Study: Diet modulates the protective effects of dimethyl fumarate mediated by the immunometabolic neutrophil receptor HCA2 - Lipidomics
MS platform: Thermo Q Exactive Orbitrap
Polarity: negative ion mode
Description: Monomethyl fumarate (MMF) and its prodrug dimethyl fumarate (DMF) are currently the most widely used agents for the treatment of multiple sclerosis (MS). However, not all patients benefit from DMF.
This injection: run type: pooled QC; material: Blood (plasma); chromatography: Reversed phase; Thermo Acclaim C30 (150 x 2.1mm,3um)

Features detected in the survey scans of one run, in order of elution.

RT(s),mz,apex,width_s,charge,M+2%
1256,850.8200,1.1e5,14,-,-
1256,728.8603,1.1e5,14,-,-
1256,666.3681,1.0e5,11,1,65
1256,694.3994,1.0e5,11,1,71
1256,918.8082,9.4e4,14,-,-
1256,788.5223,9.3e4,14,1,-
1256,722.4309,9.3e4,11,1,73
1256,1010.8395,9.1e4,14,-,-
1256,673.8766,8.8e4,14,1,-
1256,796.8478,8.7e4,14,-,-
1256,1064.8119,8.2e4,14,-,-
1256,798.5510,7.5e4,14,1,-
1256,766.8610,7.5e4,16,-,-
1256,864.8356,7.4e4,14,-,-
1256,986.7954,7.2e4,16,-,-
1256,438.0983,7.1e4,33,-,-
1256,725.8779,6.7e4,14,-,-
1256,932.8225,6.5e4,16,-,-
1256,769.0887,6.3e4,19,1,-
1256,728.5093,6.2e4,11,1,-
1256,1146.8144,6.2e4,11,-,-
1256,700.4783,6.2e4,13,1,-
1256,741.8643,6.1e4,14,-,-
1256,1078.8267,5.9e4,16,-,-
1256,728.4733,5.7e4,14,-,-
1256,809.8515,5.6e4,14,1,-
1256,750.4615,5.6e4,14,-,-
1256,428.0694,5.4e4,33,-,-
1256,718.4800,5.3e4,14,-,-
1256,638.3365,5.3e4,14,-,-
1256,784.8298,5.2e4,14,-,-
1256,704.8178,5.2e4,16,-,-
1256,826.5841,5.1e4,14,-,-
1256,888.8811,4.9e4,14,-,-
1256,352.8535,4.8e4,33,-,-
1256,700.9122,4.7e4,14,-,-
1256,690.4493,4.5e4,14,-,-
1256,700.4431,4.4e4,14,-,-
1256,780.8776,4.4e4,14,-,-
1256,756.5043,4.3e4,14,-,-
1256,946.8349,4.3e4,14,1,-
1256,816.5535,4.2e4,14,-,-
1256,756.5405,4.2e4,16,1,-
1256,905.0642,4.2e4,14,-,-
1256,852.8173,4.1e4,14,-,-
1256,848.8646,4.0e4,14,-,-
1256,640.3343,4.0e4,14,-,-
1256,877.8379,3.9e4,14,-,-
1256,746.5121,3.8e4,14,-,-
1256,570.8372,3.7e4,16,-,-
1256,1122.7679,3.6e4,14,-,-
1256,366.8688,3.5e4,33,-,-
1256,784.5717,3.4e4,16,-,-
1256,916.8521,3.4e4,14,-,-
1256,672.4110,3.4e4,14,-,-
1256,690.4129,3.3e4,14,-,-
1256,840.7927,3.3e4,14,-,-
1256,638.8257,3.2e4,19,-,-
1256,714.9278,3.2e4,14,-,-
1256,672.4460,3.2e4,14,-,-
1256,772.8046,3.2e4,16,-,-
1256,755.8784,3.1e4,14,-,-
1256,1193.9907,3.1e4,14,-,-
1256,1249.0507,3.1e4,14,-,-
1256,706.8136,3.1e4,16,-,-
1256,571.8492,3.1e4,27,-,-
1258,503.8816,3.3e4,33,-,-
1263,409.3113,3.7e4,132,-,-
1263,265.1481,3.1e4,159,-,-
1272,325.1846,1.8e5,369,-,-
1272,1123.9368,1.2e5,24,1,31
1272,932.8664,9.7e4,14,1,-
1272,958.8816,7.3e4,16,1,-
1272,527.4470,7.3e4,14,-,-
1272,635.6353,3.5e4,57,1,-
1275,1097.9206,3.3e4,22,1,-
1277,649.6510,5.5e4,52,1,-
1277,663.6670,3.7e4,63,1,-
1280,311.1689,1.1e5,224,-,-
1280,297.1530,3.7e4,175,1,-
1282,724.8736,3.8e5,11,1,-
1282,602.9139,3.7e5,11,1,-
1282,670.9017,2.6e5,11,1,-
1282,578.8695,2.4e5,11,-,-
1282,792.8611,2.2e5,11,-,-
1282,510.8816,1.9e5,11,-,-
1282,738.8894,1.9e5,11,-,-
1282,646.8572,1.8e5,11,-,-
1282,714.8447,1.6e5,11,-,-
1282,806.8768,1.2e5,11,-,-
1282,860.8488,1.2e5,11,-,-
1282,339.2003,1.1e5,377,-,-
1282,315.0417,1.0e5,164,1,-
1282,384.9353,1.0e5,11,-,-
1282,928.8367,9.9e4,11,-,-
1282,592.8850,9.7e4,11,-,-
1282,874.8648,9.2e4,11,-,-
1282,782.8317,8.5e4,11,-,-
1282,605.8887,8.3e4,11,-,-
1282,633.1138,8.1e4,11,-,-
